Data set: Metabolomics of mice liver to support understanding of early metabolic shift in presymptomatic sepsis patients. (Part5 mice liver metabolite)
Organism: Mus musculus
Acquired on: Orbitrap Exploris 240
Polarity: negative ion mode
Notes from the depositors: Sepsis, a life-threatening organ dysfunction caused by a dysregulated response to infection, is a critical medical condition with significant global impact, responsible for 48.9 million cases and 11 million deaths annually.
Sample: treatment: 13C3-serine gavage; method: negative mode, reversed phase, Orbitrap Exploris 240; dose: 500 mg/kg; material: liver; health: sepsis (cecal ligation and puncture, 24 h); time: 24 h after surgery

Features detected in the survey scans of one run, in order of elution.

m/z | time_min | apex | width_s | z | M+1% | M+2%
324.114 | 6.24 | 5.7e4 | 3 | - | - | -
549.268 | 6.25 | 3.0e5 | 3 | - | - | -
376.209 | 6.25 | 2.0e5 | 3 | - | - | -
368.177 | 6.25 | 1.8e5 | 3 | - | - | -
332.183 | 6.25 | 1.5e5 | 4 | - | - | -
286.177 | 6.25 | 1.4e5 | 4 | - | - | -
330.204 | 6.25 | 1.4e5 | 5 | - | - | -
393.200 | 6.25 | 1.2e5 | 3 | - | - | -
394.199 | 6.25 | 1.1e5 | 3 | - | - | -
392.031 | 6.25 | 1.0e5 | 3 | - | - | -
275.104 | 6.25 | 9.7e4 | 3 | - | - | -
315.096 | 6.25 | 9.1e4 | 3 | - | - | -
605.259 | 6.25 | 8.8e4 | 3 | 1 | 31 | -
312.193 | 6.25 | 8.7e4 | 3 | - | - | -
554.193 | 6.25 | 8.2e4 | 3 | - | - | -
353.144 | 6.25 | 7.5e4 | 3 | - | - | -
347.033 | 6.25 | 6.8e4 | 3 | - | - | -
460.192 | 6.25 | 6.4e4 | 3 | - | - | -
713.351 | 6.25 | 5.6e4 | 2 | - | - | -
600.300 | 6.25 | 5.2e4 | 3 | - | - | -
480.189 | 6.26 | 1.6e5 | 3 | - | - | -
429.236 | 6.26 | 1.5e5 | 3 | - | - | -
407.157 | 6.26 | 1.5e5 | 4 | - | - | -
635.342 | 6.26 | 9.1e4 | 3 | - | - | -
741.379 | 6.26 | 8.7e4 | 3 | - | - | -
759.891 | 6.26 | 8.6e4 | 3 | 2 | 73 | -
431.215 | 6.26 | 8.2e4 | 3 | - | - | -
528.280 | 6.26 | 8.0e4 | 3 | - | - | -
785.417 | 6.26 | 7.9e4 | 3 | - | - | -
432.106 | 6.28 | 2.4e5 | 3 | - | - | -
354.090 | 6.28 | 1.9e5 | 3 | - | - | -
360.178 | 6.28 | 1.8e5 | 3 | - | - | -
352.151 | 6.28 | 1.2e5 | 4 | - | - | -
381.109 | 6.28 | 7.3e4 | 3 | - | - | -
356.087 | 6.28 | 6.3e4 | 3 | - | - | -
803.893 | 6.28 | 5.8e4 | 3 | - | - | -
301.081 | 6.28 | 5.8e4 | 3 | - | - | -
323.124 | 6.28 | 5.6e4 | 3 | - | - | -
164.072 | 6.28 | 5.1e4 | 3 | - | - | -
338.149 | 6.29 | 3.5e5 | 3 | - | - | -
599.228 | 6.29 | 2.1e5 | 3 | - | - | -
358.198 | 6.29 | 2.1e5 | 3 | - | - | -
348.178 | 6.29 | 1.5e5 | 2 | - | - | -
445.231 | 6.29 | 1.4e5 | 3 | 1 | 16 | -
311.943 | 6.29 | 1.4e5 | 3 | - | - | -
414.186 | 6.29 | 1.1e5 | 3 | - | - | -
365.168 | 6.29 | 9.5e4 | 3 | - | - | -
303.176 | 6.29 | 8.3e4 | 5 | - | - | -
601.225 | 6.29 | 7.2e4 | 3 | - | - | -
332.165 | 6.29 | 7.0e4 | 3 | - | - | -
472.278 | 6.29 | 6.1e4 | 7 | - | - | -
563.251 | 6.29 | 6.0e4 | 2 | - | - | -
372.214 | 6.30 | 3.8e5 | 3 | - | - | -
509.214 | 6.30 | 3.7e5 | 3 | - | - | -
300.193 | 6.30 | 3.4e5 | 4 | 1 | 13 | -
587.230 | 6.30 | 1.5e5 | 4 | - | - | -
519.243 | 6.30 | 1.4e5 | 3 | - | - | -
503.309 | 6.30 | 1.3e5 | 3 | - | - | -
511.211 | 6.30 | 1.2e5 | 3 | - | - | -
536.233 | 6.30 | 1.1e5 | 2 | - | - | -
344.219 | 6.30 | 1.0e5 | 3 | - | - | -
530.356 | 6.31 | 3.4e5 | 2 | - | - | -
789.318 | 6.31 | 3.0e5 | 3 | 1 | 42 | -
717.858 | 6.31 | 2.1e5 | 3 | 2 | 64 | -
692.294 | 6.31 | 1.7e5 | 3 | - | - | -
158.082 | 6.31 | 1.6e5 | 5 | - | - | -
346.198 | 6.31 | 1.4e5 | 3 | - | - | -
345.125 | 6.31 | 1.0e5 | 3 | - | - | -
336.169 | 6.31 | 9.8e4 | 3 | - | - | -
561.316 | 6.31 | 9.7e4 | 3 | - | - | -
203.074 | 6.31 | 6.5e4 | 3 | - | - | -
403.220 | 6.31 | 5.3e4 | 3 | - | - | -
297.143 | 6.32 | 3.4e5 | 3 | - | - | -
319.052 | 6.32 | 3.0e5 | 3 | - | - | -
366.215 | 6.32 | 2.7e5 | 3 | - | - | -
355.028 | 6.32 | 1.9e5 | 3 | - | - | -
370.084 | 6.32 | 1.8e5 | 3 | - | - | -
354.021 | 6.32 | 1.8e5 | 3 | - | - | -
357.251 | 6.32 | 1.7e5 | 3 | - | - | -
328.073 | 6.32 | 1.7e5 | 3 | - | - | -
230.153 | 6.32 | 1.6e5 | 3 | - | - | -
372.083 | 6.32 | 1.6e5 | 3 | - | - | -
356.018 | 6.32 | 1.5e5 | 3 | - | - | -
671.385 | 6.32 | 1.4e5 | 3 | - | - | -
113.989 | 6.32 | 1.3e5 | 60 | - | - | -
397.068 | 6.32 | 1.3e5 | 3 | - | - | -
498.341 | 6.32 | 1.2e5 | 3 | - | - | -
475.012 | 6.32 | 1.2e5 | 3 | - | - | -
321.049 | 6.32 | 1.2e5 | 3 | - | - | -
357.025 | 6.32 | 1.2e5 | 3 | - | - | -
365.131 | 6.32 | 1.2e5 | 3 | - | - | -
185.166 | 6.32 | 1.1e5 | 3 | - | - | -
265.133 | 6.32 | 1.1e5 | 3 | - | - | -
415.220 | 6.32 | 1.0e5 | 4 | - | - | -
316.151 | 6.32 | 7.7e4 | 3 | - | - | -
203.082 | 6.32 | 7.5e4 | 5 | - | - | -
387.056 | 6.32 | 7.3e4 | 3 | - | - | -
314.133 | 6.32 | 6.7e4 | 3 | - | - | -
515.237 | 6.32 | 6.7e4 | 3 | - | - | -
362.054 | 6.32 | 6.6e4 | 3 | - | - | -
442.066 | 6.32 | 6.3e4 | 3 | - | - | -
358.084 | 6.32 | 6.1e4 | 3 | - | - | -
333.077 | 6.32 | 5.6e4 | 3 | - | - | -
640.284 | 6.32 | 5.4e4 | 3 | - | - | -
378.035 | 6.32 | 5.3e4 | 3 | - | - | -
342.058 | 6.32 | 5.1e4 | 3 | - | - | -
748.869 | 6.33 | 2.0e5 | 3 | 2 | 58 | -
523.314 | 6.33 | 1.7e5 | 3 | - | - | -
390.167 | 6.33 | 1.4e5 | 3 | - | - | -
468.320 | 6.33 | 1.1e5 | 3 | - | - | -
378.203 | 6.33 | 9.5e4 | 3 | - | - | -
421.209 | 6.33 | 8.5e4 | 4 | - | - | -
560.367 | 6.33 | 6.8e4 | 3 | - | - | -
456.296 | 6.34 | 1.4e5 | 3 | - | - | -
652.842 | 6.34 | 8.5e4 | 2 | 2 | 70 | -
437.168 | 6.34 | 6.2e4 | 3 | - | - | -
385.257 | 6.34 | 5.8e4 | 3 | - | - | -
165.019 | 6.35 | 3.6e5 | 5 | 1 | 11 | -
869.454 | 6.35 | 1.2e5 | 3 | 1 | 49 | -
380.183 | 6.35 | 8.1e4 | 3 | - | - | -
724.880 | 6.35 | 7.0e4 | 3 | 2 | 85 | -
571.799 | 6.35 | 6.7e4 | 3 | - | - | -
431.194 | 6.35 | 6.3e4 | 2 | - | - | -
582.327 | 6.36 | 2.8e5 | 3 | 1 | 31 | -
508.192 | 6.36 | 1.6e5 | 3 | - | - | -
121.029 | 6.36 | 1.4e5 | 6 | - | - | -
471.189 | 6.36 | 1.0e5 | 3 | - | - | -
394.198 | 6.36 | 9.3e4 | 3 | - | - | -
387.189 | 6.36 | 8.9e4 | 3 | - | - | -
364.151 | 6.36 | 8.9e4 | 5 | - | - | -
430.176 | 6.36 | 8.7e4 | 3 | - | - | -
910.465 | 6.36 | 8.2e4 | 3 | - | - | -
505.192 | 6.36 | 7.4e4 | 3 | - | - | -
457.194 | 6.36 | 7.1e4 | 3 | - | - | -
757.377 | 6.36 | 5.9e4 | 3 | 2 | 81 | -
427.176 | 6.36 | 5.6e4 | 3 | - | - | -
89.024 | 6.38 | 3.7e5 | 3 | - | - | -
327.135 | 6.38 | 1.9e5 | 3 | - | - | -
317.126 | 6.38 | 1.7e5 | 3 | - | - | -
408.063 | 6.38 | 1.4e5 | 3 | - | - | -
259.130 | 6.38 | 1.4e5 | 3 | - | - | -
138.056 | 6.38 | 1.1e5 | 3 | - | - | -
501.182 | 6.38 | 1.1e5 | 3 | - | - | -
689.339 | 6.38 | 9.6e4 | 3 | - | - | -
350.172 | 6.38 | 8.3e4 | 3 | - | - | -
460.242 | 6.38 | 8.0e4 | 3 | - | - | -
398.034 | 6.38 | 6.8e4 | 3 | - | - | -
423.167 | 6.38 | 6.7e4 | 3 | - | - | -
485.223 | 6.38 | 6.6e4 | 3 | - | - | -
822.859 | 6.38 | 6.5e4 | 3 | 2 | 75 | -
260.104 | 6.38 | 5.8e4 | 3 | - | - | -
331.141 | 6.39 | 2.1e5 | 3 | - | - | -
808.477 | 6.39 | 1.7e5 | 3 | 2 | 95 | -
401.204 | 6.39 | 1.6e5 | 3 | - | - | -
831.480 | 6.39 | 8.4e4 | 3 | 2 | 95 | -
487.203 | 6.39 | 8.3e4 | 3 | - | - | -
192.993 | 6.39 | 8.0e4 | 105 | - | - | -
478.181 | 6.39 | 7.9e4 | 5 | - | - | -
394.162 | 6.39 | 7.4e4 | 3 | - | - | -
630.287 | 6.39 | 7.3e4 | 3 | - | - | -
344.219 | 6.40 | 1.8e5 | 3 | - | - | -
431.215 | 6.40 | 8.6e4 | 5 | - | - | -
306.146 | 6.40 | 7.1e4 | 3 | - | - | -
197.963 | 6.40 | 5.4e4 | 25 | - | - | -
619.274 | 6.41 | 3.1e5 | 3 | 1 | 28 | -
358.198 | 6.41 | 2.0e5 | 3 | - | - | -
274.120 | 6.41 | 1.8e5 | 3 | - | - | -
277.123 | 6.41 | 1.6e5 | 3 | - | - | -
391.116 | 6.41 | 1.6e5 | 3 | - | - | -
621.353 | 6.41 | 7.1e4 | 3 | - | - | -
486.223 | 6.41 | 5.3e4 | 4 | - | - | -
385.246 | 6.42 | 3.6e5 | 3 | 1 | 22 | -
300.193 | 6.42 | 2.5e5 | 3 | - | - | -
834.485 | 6.42 | 1.9e5 | 3 | 1 | 49 | -
699.405 | 6.42 | 1.8e5 | 3 | 1 | 35 | -
499.239 | 6.42 | 1.7e5 | 3 | - | - | -
418.124 | 6.42 | 1.6e5 | 3 | - | - | -
334.177 | 6.42 | 1.4e5 | 3 | - | - | -
406.050 | 6.42 | 1.2e5 | 3 | - | - | -
414.186 | 6.42 | 1.1e5 | 4 | - | - | -
336.170 | 6.42 | 9.6e4 | 3 | - | - | -
647.328 | 6.42 | 8.4e4 | 3 | - | - | -
448.171 | 6.42 | 8.3e4 | 3 | - | - | -
404.055 | 6.42 | 5.4e4 | 3 | - | - | -
390.170 | 6.43 | 2.4e5 | 3 | - | - | -
784.379 | 6.43 | 1.5e5 | 3 | 2 | 81 | -
537.242 | 6.43 | 1.3e5 | 3 | 2 | 50 | -
962.507 | 6.43 | 1.1e5 | 3 | - | - | -
405.214 | 6.43 | 9.2e4 | 3 | - | - | -
428.195 | 6.43 | 8.6e4 | 3 | - | - | -
253.919 | 6.43 | 5.6e4 | 43 | - | - | -
407.144 | 6.44 | 1.7e5 | 3 | - | - | -
422.194 | 6.44 | 1.3e5 | 4 | - | - | -
882.458 | 6.44 | 1.2e5 | 3 | 2 | 84 | -
134.061 | 6.44 | 1.1e5 | 3 | - | - | -
360.178 | 6.44 | 1.1e5 | 3 | - | - | -
438.073 | 6.44 | 1.0e5 | 3 | - | - | -
346.198 | 6.44 | 7.9e4 | 5 | - | - | -
945.499 | 6.44 | 7.4e4 | 3 | 2 | 96 | -
428.045 | 6.44 | 6.6e4 | 3 | - | - | -
342.167 | 6.44 | 5.7e4 | 3 | - | - | -
502.253 | 6.44 | 5.3e4 | 3 | - | - | -
268.096 | 6.45 | 3.1e5 | 3 | - | - | -
377.042 | 6.45 | 2.9e5 | 3 | - | - | -
393.200 | 6.45 | 1.8e5 | 3 | - | - | -
367.013 | 6.45 | 1.7e5 | 3 | - | - | -
331.036 | 6.45 | 1.5e5 | 3 | - | - | -
213.964 | 6.45 | 1.4e5 | 4 | - | - | -
158.082 | 6.45 | 1.3e5 | 3 | - | - | -
278.125 | 6.45 | 1.2e5 | 3 | - | - | -
536.236 | 6.45 | 9.3e4 | 3 | - | - | -
270.093 | 6.45 | 7.5e4 | 3 | - | - | -
419.157 | 6.45 | 5.8e4 | 3 | - | - | -
172.098 | 6.45 | 5.6e4 | 3 | - | - | -
314.209 | 6.46 | 3.1e5 | 3 | 1 | 17 | -
366.180 | 6.46 | 2.7e5 | 3 | - | - | -
465.185 | 6.46 | 2.2e5 | 3 | - | - | -
389.223 | 6.46 | 2.2e5 | 3 | - | - | -
390.134 | 6.46 | 1.5e5 | 3 | - | - | -
332.125 | 6.46 | 1.4e5 | 3 | - | - | -
702.369 | 6.46 | 1.3e5 | 3 | - | - | -
419.242 | 6.46 | 1.1e5 | 3 | - | - | -
392.183 | 6.46 | 1.1e5 | 3 | - | - | -
389.187 | 6.46 | 1.0e5 | 3 | - | - | -
428.288 | 6.46 | 9.9e4 | 3 | - | - | -
428.202 | 6.46 | 9.3e4 | 2 | - | - | -
618.338 | 6.46 | 8.7e4 | 3 | - | - | -
368.177 | 6.46 | 8.5e4 | 3 | - | - | -
828.396 | 6.46 | 8.2e4 | 3 | 2 | 83 | -
918.955 | 6.46 | 7.9e4 | 3 | 2 | 138 | -
644.363 | 6.46 | 7.0e4 | 2 | - | - | -
601.321 | 6.46 | 6.4e4 | 3 | - | - | -
775.332 | 6.46 | 5.8e4 | 3 | - | - | -
348.160 | 6.48 | 2.8e5 | 3 | - | - | -
378.065 | 6.48 | 1.7e5 | 3 | - | - | -
471.208 | 6.48 | 1.4e5 | 3 | - | - | -
343.096 | 6.48 | 1.2e5 | 2 | - | - | -
486.258 | 6.48 | 9.2e4 | 3 | - | - | -
429.200 | 6.48 | 7.7e4 | 3 | - | - | -
410.176 | 6.48 | 7.0e4 | 5 | - | - | -
423.207 | 6.48 | 6.2e4 | 3 | - | - | -
375.171 | 6.49 | 3.9e5 | 3 | - | - | -
332.165 | 6.49 | 2.1e5 | 3 | - | - | -
592.339 | 6.49 | 1.1e5 | 3 | - | - | -
488.273 | 6.49 | 8.9e4 | 2 | - | - | -
319.097 | 6.49 | 6.5e4 | 3 | - | - | -
446.158 | 6.49 | 6.2e4 | 2 | - | - | -
531.279 | 6.50 | 3.7e5 | 3 | 1 | 19 | -
102.949 | 6.50 | 3.0e5 | 11 | - | - | -
396.022 | 6.50 | 2.4e5 | 3 | - | - | -
514.289 | 6.50 | 2.1e5 | 3 | - | - | -
344.219 | 6.50 | 1.9e5 | 3 | - | - | -
456.295 | 6.50 | 1.8e5 | 3 | - | - | -
468.283 | 6.50 | 1.8e5 | 3 | - | - | -
619.358 | 6.50 | 1.8e5 | 3 | - | - | -
754.448 | 6.50 | 1.7e5 | 2 | - | - | -
487.195 | 6.50 | 1.5e5 | 3 | - | - | -
371.267 | 6.50 | 1.4e5 | 3 | - | - | -
361.053 | 6.50 | 1.4e5 | 2 | - | - | -
350.172 | 6.50 | 1.1e5 | 3 | - | - | -
329.116 | 6.50 | 1.0e5 | 3 | - | - | -
297.105 | 6.50 | 8.3e4 | 3 | - | - | -
576.345 | 6.50 | 5.8e4 | 3 | - | - | -
380.183 | 6.50 | 5.7e4 | 3 | - | - | -
614.316 | 6.51 | 3.1e5 | 3 | - | - | -
507.320 | 6.51 | 1.5e5 | 2 | - | - | -
271.166 | 6.51 | 1.1e5 | 3 | - | - | -
318.110 | 6.51 | 1.0e5 | 3 | - | - | -
707.849 | 6.51 | 9.7e4 | 3 | - | - | -
398.034 | 6.52 | 3.8e5 | 3 | 1 | 15 | 32
331.128 | 6.52 | 3.0e5 | 3 | - | - | -
649.394 | 6.52 | 2.9e5 | 2 | - | - | -
363.065 | 6.52 | 2.8e5 | 3 | - | - | -
499.239 | 6.52 | 2.7e5 | 5 | 1 | 24 | -
307.130 | 6.52 | 2.4e5 | 3 | - | - | -
230.997 | 6.52 | 2.4e5 | 3 | - | - | -
380.231 | 6.52 | 2.1e5 | 3 | - | - | -
421.223 | 6.52 | 1.7e5 | 4 | 1 | 16 | 31
796.362 | 6.52 | 1.6e5 | 3 | - | - | -
392.219 | 6.52 | 1.4e5 | 3 | - | - | -
390.170 | 6.52 | 1.4e5 | 3 | - | - | -
388.005 | 6.52 | 1.4e5 | 3 | - | - | -
806.390 | 6.52 | 1.4e5 | 3 | - | - | -
365.065 | 6.52 | 1.4e5 | 3 | - | - | -
465.201 | 6.52 | 1.3e5 | 2 | - | - | -
617.182 | 6.52 | 1.3e5 | 3 | - | - | -
399.115 | 6.52 | 1.1e5 | 3 | - | - | -
404.069 | 6.52 | 1.1e5 | 3 | - | - | -
348.118 | 6.52 | 9.9e4 | 3 | - | - | -
399.273 | 6.52 | 9.6e4 | 3 | - | - | -
550.325 | 6.52 | 8.8e4 | 2 | - | - | -
448.242 | 6.52 | 8.0e4 | 5 | 1 | 27 | -
362.056 | 6.52 | 6.8e4 | 3 | - | - | -
433.174 | 6.52 | 5.8e4 | 3 | - | - | -
364.188 | 6.53 | 2.8e5 | 3 | 1 | 16 | -
353.036 | 6.53 | 2.0e5 | 3 | - | - | -
628.336 | 6.53 | 1.5e5 | 3 | - | - | -
625.231 | 6.53 | 1.4e5 | 3 | - | - | -
341.968 | 6.53 | 1.1e5 | 3 | - | - | -
865.910 | 6.53 | 1.1e5 | 3 | 2 | 106 | -
709.877 | 6.53 | 1.1e5 | 2 | - | - | -
608.367 | 6.53 | 9.4e4 | 2 | - | - | -
458.211 | 6.53 | 7.3e4 | 8 | - | - | -
380.196 | 6.53 | 7.1e4 | 3 | - | - | -
400.165 | 6.53 | 7.0e4 | 3 | - | - | -
661.207 | 6.53 | 6.7e4 | 3 | - | - | -
401.204 | 6.53 | 6.2e4 | 2 | - | - | -
743.910 | 6.53 | 6.1e4 | 3 | - | - | -
655.416 | 6.54 | 3.6e5 | 3 | 1 | 36 | -
188.093 | 6.54 | 1.2e5 | 3 | - | - | -
478.181 | 6.54 | 1.0e5 | 5 | - | - | -
785.899 | 6.54 | 8.8e4 | 4 | 2 | 72 | -
463.223 | 6.54 | 8.8e4 | 3 | - | - | -
457.191 | 6.55 | 2.6e5 | 3 | - | - | -
373.188 | 6.55 | 2.4e5 | 3 | - | - | -
533.191 | 6.55 | 2.0e5 | 3 | - | - | -
600.287 | 6.55 | 1.9e5 | 3 | - | - | -
522.271 | 6.55 | 1.9e5 | 2 | - | - | -
535.204 | 6.55 | 1.3e5 | 3 | - | - | -
780.919 | 6.55 | 1.3e5 | 3 | 2 | 77 | -
549.290 | 6.55 | 1.1e5 | 3 | - | - | -
455.174 | 6.55 | 8.7e4 | 3 | - | - | -
403.199 | 6.55 | 7.9e4 | 4 | - | - | -
372.214 | 6.55 | 7.7e4 | 4 | - | - | -
744.867 | 6.55 | 6.3e4 | 3 | - | - | -
407.208 | 6.55 | 6.1e4 | 3 | - | - | -
401.241 | 6.56 | 2.8e5 | 3 | - | - | -
645.348 | 6.56 | 2.0e5 | 3 | 1 | 33 | -
632.319 | 6.56 | 1.5e5 | 3 | - | - | -
953.522 | 6.56 | 9.9e4 | 3 | 1 | 67 | -
776.360 | 6.56 | 9.3e4 | 3 | 1 | 55 | -
515.234 | 6.56 | 7.9e4 | 3 | - | - | -
444.197 | 6.57 | 3.8e5 | 3 | 1 | 18 | -
599.198 | 6.57 | 2.6e5 | 3 | - | - | -
430.181 | 6.57 | 2.1e5 | 3 | - | - | -
546.330 | 6.57 | 2.1e5 | 3 | - | - | -
514.300 | 6.57 | 1.9e5 | 3 | - | - | -
521.181 | 6.57 | 1.8e5 | 3 | - | - | -
531.210 | 6.57 | 1.6e5 | 3 | - | - | -
548.200 | 6.57 | 1.6e5 | 3 | - | - | -
710.335 | 6.57 | 1.4e5 | 3 | - | - | -
642.347 | 6.57 | 1.4e5 | 3 | - | - | -
485.205 | 6.57 | 1.1e5 | 3 | 1 | 28 | -
507.319 | 6.57 | 9.8e4 | 3 | 1 | 39 | -
658.342 | 6.57 | 9.5e4 | 3 | - | - | -
376.155 | 6.57 | 9.3e4 | 3 | - | - | -
659.338 | 6.57 | 9.2e4 | 3 | - | - | -
910.406 | 6.57 | 8.0e4 | 3 | - | - | -
362.175 | 6.57 | 6.6e4 | 5 | - | - | -
377.183 | 6.57 | 6.2e4 | 2 | - | - | -
574.383 | 6.59 | 2.4e5 | 3 | - | - | -
571.314 | 6.59 | 2.2e5 | 3 | - | - | -
729.383 | 6.59 | 2.1e5 | 3 | - | - | -
431.215 | 6.59 | 1.9e5 | 3 | - | - | -
560.367 | 6.59 | 1.6e5 | 3 | - | - | -
392.183 | 6.59 | 1.3e5 | 4 | - | - | -
470.311 | 6.59 | 1.1e5 | 3 | - | - | -
458.262 | 6.59 | 1.0e5 | 4 | - | - | -
422.193 | 6.59 | 8.7e4 | 3 | - | - | -
417.218 | 6.59 | 8.6e4 | 3 | - | - | -
444.246 | 6.59 | 7.0e4 | 5 | - | - | -
505.304 | 6.59 | 6.4e4 | 3 | - | - | -
489.027 | 6.59 | 5.3e4 | 3 | - | - | -
586.268 | 6.60 | 3.6e5 | 3 | - | - | -
343.096 | 6.60 | 3.4e5 | 3 | 1 | 17 | 28
414.186 | 6.60 | 2.9e5 | 3 | 1 | 18 | -
311.159 | 6.60 | 2.5e5 | 3 | - | - | -
530.357 | 6.60 | 1.7e5 | 3 | - | - | -
576.239 | 6.60 | 1.7e5 | 3 | 1 | 46 | -
333.068 | 6.60 | 1.7e5 | 3 | - | - | -
588.399 | 6.60 | 1.7e5 | 3 | - | - | -
336.170 | 6.60 | 1.5e5 | 3 | - | - | -
406.198 | 6.60 | 1.3e5 | 5 | - | - | -
379.146 | 6.60 | 1.1e5 | 3 | - | - | -
342.088 | 6.60 | 1.1e5 | 3 | - | - | -
279.148 | 6.60 | 1.0e5 | 3 | - | - | -
384.100 | 6.60 | 1.0e5 | 3 | - | - | -
445.231 | 6.60 | 1.0e5 | 3 | - | - | -
244.169 | 6.60 | 9.7e4 | 3 | - | - | -
653.400 | 6.60 | 9.7e4 | 3 | - | - | -
369.044 | 6.60 | 9.2e4 | 3 | - | - | -
411.084 | 6.60 | 8.2e4 | 3 | - | - | -
335.065 | 6.60 | 7.6e4 | 3 | - | - | -
386.099 | 6.60 | 7.5e4 | 3 | - | - | -
368.036 | 6.60 | 6.4e4 | 3 | - | - | -
199.182 | 6.60 | 5.8e4 | 3 | - | - | -
371.040 | 6.60 | 5.3e4 | 3 | - | - | -
578.357 | 6.61 | 3.1e5 | 3 | 1 | 32 | -
380.183 | 6.61 | 2.2e5 | 5 | 1 | 19 | -
644.306 | 6.61 | 1.8e5 | 3 | - | - | -
334.177 | 6.61 | 1.6e5 | 5 | 1 | 16 | -
908.537 | 6.61 | 1.5e5 | 3 | 2 | 109 | -
392.219 | 6.61 | 1.4e5 | 3 | - | - | -
501.247 | 6.61 | 1.4e5 | 3 | - | - | -
370.154 | 6.61 | 1.3e5 | 3 | - | - | -
448.170 | 6.61 | 1.1e5 | 3 | - | - | -
400.171 | 6.61 | 8.8e4 | 3 | - | - | -
449.205 | 6.61 | 8.4e4 | 3 | - | - | -
363.189 | 6.61 | 7.3e4 | 3 | - | - | -
417.236 | 6.61 | 6.3e4 | 7 | - | - | -
